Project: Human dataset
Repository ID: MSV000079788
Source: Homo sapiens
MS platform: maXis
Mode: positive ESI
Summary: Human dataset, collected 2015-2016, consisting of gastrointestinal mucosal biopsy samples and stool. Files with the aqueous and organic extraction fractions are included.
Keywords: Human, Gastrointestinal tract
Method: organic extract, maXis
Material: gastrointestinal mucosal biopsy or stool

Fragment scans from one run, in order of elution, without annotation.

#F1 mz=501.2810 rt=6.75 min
<pre>
#1 [461.248,100.0]
#2 [341.294,40.9]
#3 [477.213,22.1]
#4 [443.240,16.5]
#5 [308.933,13.9]
#6 [194.997,12.8]
#7 [136.926,10.2]
#8 [495.227,8.7]
#9 [459.203,8.5]
#10 [228.970,8.2]
#11 [364.960,8.1]
#12 [462.254,7.7]
#13 [478.216,7.1]
#14 [290.924,6.8]
</pre>

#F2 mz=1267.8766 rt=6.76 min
<pre>
#1 [184.067,100.0]
#2 [786.576,63.4]
#3 [787.579,32.3]
#4 [788.580,8.8]
#5 [185.071,7.6]
</pre>

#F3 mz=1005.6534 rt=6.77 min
<pre>
#1 [524.354,100.0]
#2 [525.357,27.0]
#3 [184.067,17.5]
#4 [104.103,8.4]
#5 [526.359,4.1]
</pre>

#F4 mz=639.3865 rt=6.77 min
<pre>
#1 [639.387,100.0]
#2 [184.067,86.2]
#3 [185.070,7.1]
</pre>

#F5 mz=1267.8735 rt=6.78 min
<pre>
#1 [184.067,100.0]
#2 [786.573,56.7]
#3 [787.577,22.3]
#4 [524.349,8.4]
#5 [788.583,6.8]
#6 [185.069,4.7]
</pre>

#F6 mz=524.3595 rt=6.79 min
<pre>
#1 [184.070,100.0]
#2 [104.105,52.1]
#3 [524.356,28.9]
#4 [124.996,24.5]
#5 [185.070,22.3]
#6 [506.344,16.7]
#7 [341.294,15.4]
#8 [258.102,10.7]
#9 [166.057,7.0]
#10 [105.107,4.0]
</pre>

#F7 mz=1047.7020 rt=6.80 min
<pre>
#1 [524.357,100.0]
#2 [525.358,49.6]
#3 [184.068,33.8]
#4 [1047.703,28.1]
#5 [104.104,20.3]
#6 [506.343,7.1]
#7 [526.359,6.7]
</pre>

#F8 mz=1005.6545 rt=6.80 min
<pre>
#1 [524.354,100.0]
#2 [525.357,25.0]
#3 [184.067,16.2]
#4 [104.104,8.4]
#5 [506.343,4.4]
</pre>

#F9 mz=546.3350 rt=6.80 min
<pre>
#1 [487.264,100.0]
#2 [104.103,26.9]
#3 [488.266,23.8]
#4 [146.976,17.2]
#5 [341.293,15.9]
#6 [546.336,13.8]
#7 [342.297,4.0]
</pre>

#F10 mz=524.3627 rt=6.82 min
<pre>
#1 [184.071,100.0]
#2 [104.105,49.4]
#3 [524.359,37.5]
#4 [185.072,28.4]
#5 [124.997,26.6]
#6 [506.348,22.8]
#7 [341.296,20.0]
#8 [258.103,12.8]
#9 [166.058,8.8]
#10 [105.107,5.4]
#11 [507.350,5.1]
#12 [342.299,4.1]
</pre>

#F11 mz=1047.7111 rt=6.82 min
<pre>
#1 [524.360,100.0]
#2 [525.362,57.8]
#3 [184.069,37.7]
#4 [1047.710,24.5]
#5 [104.105,23.8]
#6 [506.347,9.4]
#7 [526.363,8.6]
</pre>

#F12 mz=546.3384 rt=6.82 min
<pre>
#1 [487.267,100.0]
#2 [104.104,24.1]
#3 [488.269,19.5]
#4 [146.978,17.3]
#5 [341.296,15.6]
#6 [546.338,12.3]
</pre>

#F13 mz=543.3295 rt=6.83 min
<pre>
#1 [487.267,100.0]
#2 [104.104,39.8]
#3 [341.295,21.0]
#4 [146.978,20.6]
#5 [488.270,8.8]
#6 [506.346,7.2]
</pre>

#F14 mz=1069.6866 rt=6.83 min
<pre>
#1 [546.338,100.0]
#2 [104.104,35.0]
#3 [487.267,33.8]
#4 [547.340,30.9]
#5 [1069.685,14.4]
#6 [548.344,7.4]
#7 [488.270,7.0]
#8 [524.356,6.3]
#9 [538.372,4.8]
</pre>

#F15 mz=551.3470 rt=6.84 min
<pre>
#1 [551.348,100.0]
#2 [367.315,21.8]
#3 [184.070,10.2]
#4 [368.318,8.1]
#5 [155.007,6.4]
#6 [380.309,3.9]
#7 [293.279,3.0]
#8 [173.017,2.9]
#9 [506.355,2.8]
#10 [489.280,2.7]
#11 [447.277,2.6]
#12 [104.105,2.4]
#13 [98.982,2.3]
#14 [524.365,2.1]
</pre>

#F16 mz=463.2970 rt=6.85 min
<pre>
#1 [463.297,100.0]
#2 [294.311,23.2]
#3 [312.321,6.7]
#4 [337.155,3.5]
#5 [156.074,3.3]
#6 [295.313,3.1]
#7 [186.084,2.7]
#8 [199.091,2.1]
#9 [378.188,2.1]
#10 [377.191,1.9]
#11 [215.085,1.5]
#12 [184.070,1.4]
#13 [392.286,1.4]
#14 [448.312,1.3]
</pre>

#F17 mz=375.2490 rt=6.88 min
<pre>
#1 [375.249,100.0]
#2 [249.107,10.0]
#3 [163.021,6.2]
#4 [227.060,5.4]
#5 [245.069,5.2]
#6 [184.071,5.1]
#7 [209.049,3.5]
#8 [289.131,3.5]
#9 [85.073,3.2]
#10 [358.072,3.2]
#11 [165.017,3.2]
#12 [151.145,3.1]
#13 [263.075,2.8]
#14 [310.310,2.7]
</pre>

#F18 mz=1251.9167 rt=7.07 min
<pre>
#1 [184.072,100.0]
#2 [786.599,47.3]
#3 [787.601,29.0]
#4 [185.074,8.1]
#5 [788.605,7.7]
</pre>

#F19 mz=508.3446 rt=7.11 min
<pre>
#1 [508.347,100.0]
#2 [184.062,73.6]
#3 [124.993,45.6]
#4 [104.101,39.2]
#5 [240.086,38.2]
#6 [181.016,32.9]
#7 [367.299,32.9]
#8 [166.051,15.8]
#9 [368.302,13.1]
#10 [241.095,9.7]
#11 [341.283,9.3]
#12 [185.064,9.2]
#13 [155.000,7.3]
#14 [200.087,5.8]
</pre>

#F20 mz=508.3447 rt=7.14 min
<pre>
#1 [508.344,100.0]
#2 [184.061,82.0]
#3 [104.102,59.2]
#4 [124.992,44.6]
#5 [367.301,42.9]
#6 [181.013,40.0]
#7 [240.089,28.2]
#8 [166.051,25.6]
#9 [337.313,21.6]
#10 [341.284,18.7]
#11 [342.288,17.6]
#12 [185.068,15.6]
#13 [182.020,13.3]
#14 [506.325,13.3]
</pre>

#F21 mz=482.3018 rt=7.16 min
<pre>
#1 [341.289,100.0]
#2 [342.295,21.2]
#3 [310.294,17.9]
#4 [339.277,11.8]
#5 [340.280,9.6]
#6 [338.267,6.9]
#7 [184.067,6.1]
#8 [267.251,6.0]
#9 [153.122,5.6]
#10 [311.302,4.8]
#11 [163.109,4.7]
#12 [247.205,4.6]
#13 [125.093,4.5]
#14 [417.285,4.5]
</pre>

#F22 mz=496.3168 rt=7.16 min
<pre>
#1 [355.303,100.0]
#2 [184.065,17.3]
#3 [356.309,15.5]
#4 [324.310,12.5]
#5 [496.314,6.8]
#6 [216.051,5.9]
#7 [355.360,5.2]
#8 [124.993,5.1]
#9 [326.314,4.4]
#10 [157.090,4.3]
#11 [95.079,4.1]
</pre>

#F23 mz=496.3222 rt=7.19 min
<pre>
#1 [355.307,100.0]
#2 [356.310,24.5]
#3 [324.314,22.3]
#4 [184.066,13.8]
#5 [357.313,9.4]
#6 [155.003,9.3]
#7 [325.314,8.1]
#8 [98.981,5.3]
#9 [104.105,4.5]
#10 [173.017,4.3]
</pre>

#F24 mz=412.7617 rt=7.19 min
<pre>
#1 [319.182,100.0]
#2 [337.192,100.0]
#3 [338.199,33.8]
#4 [163.010,27.1]
#5 [162.941,20.3]
#6 [124.995,20.0]
#7 [359.236,19.1]
#8 [355.202,16.4]
#9 [320.188,14.8]
#10 [241.095,13.6]
#11 [321.197,13.0]
#12 [323.210,13.0]
#13 [136.928,12.7]
#14 [184.065,11.1]
</pre>

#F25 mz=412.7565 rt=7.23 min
<pre>
#1 [337.187,100.0]
#2 [319.178,83.8]
#3 [163.009,30.4]
#4 [338.191,25.3]
#5 [320.178,24.2]
#6 [321.195,22.5]
#7 [339.204,18.5]
#8 [355.190,16.2]
#9 [359.234,15.5]
#10 [184.062,14.9]
#11 [154.934,14.1]
#12 [124.994,10.1]
#13 [147.044,9.3]
#14 [158.035,9.0]
</pre>

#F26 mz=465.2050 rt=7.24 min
<pre>
#1 [465.205,100.0]
#2 [294.293,31.5]
#3 [409.148,26.3]
#4 [312.305,8.3]
#5 [295.297,6.3]
#6 [463.268,4.9]
#7 [410.155,4.8]
#8 [379.133,4.6]
#9 [392.262,4.6]
#10 [353.086,4.2]
#11 [253.037,3.7]
#12 [184.059,3.4]
#13 [136.919,3.2]
#14 [98.976,3.2]
</pre>

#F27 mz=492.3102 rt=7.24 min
<pre>
#1 [320.308,100.0]
#2 [338.317,34.8]
#3 [321.311,19.5]
#4 [154.997,12.4]
#5 [418.281,10.9]
#6 [492.313,10.4]
#7 [474.303,7.8]
#8 [98.980,7.7]
#9 [184.059,5.6]
#10 [339.319,5.5]
#11 [322.311,5.4]
</pre>

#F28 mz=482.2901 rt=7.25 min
<pre>
#1 [341.280,100.0]
#2 [342.283,18.1]
#3 [310.289,12.9]
#4 [184.060,12.4]
#5 [339.263,10.3]
#6 [135.105,8.6]
#7 [154.999,7.9]
#8 [340.266,7.7]
#9 [216.044,6.5]
#10 [240.082,6.4]
#11 [187.105,5.9]
#12 [301.271,5.8]
#13 [343.284,5.7]
#14 [131.076,5.4]
</pre>

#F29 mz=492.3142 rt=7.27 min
<pre>
#1 [320.311,100.0]
#2 [338.320,42.0]
#3 [321.312,28.2]
#4 [492.314,17.1]
#5 [155.001,15.8]
#6 [474.305,9.3]
#7 [184.059,8.2]
#8 [339.323,6.8]
#9 [98.978,6.6]
#10 [418.282,6.4]
#11 [355.300,4.6]
#12 [123.107,4.5]
#13 [109.093,4.2]
</pre>

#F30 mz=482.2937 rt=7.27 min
<pre>
#1 [341.283,100.0]
#2 [342.285,27.9]
#3 [339.268,23.4]
#4 [310.287,21.8]
#5 [184.064,13.9]
#6 [155.001,12.4]
#7 [98.976,10.5]
#8 [267.254,10.3]
#9 [341.241,9.8]
#10 [109.094,8.8]
#11 [379.165,8.7]
#12 [119.079,8.2]
#13 [343.283,7.6]
#14 [319.168,7.3]
</pre>
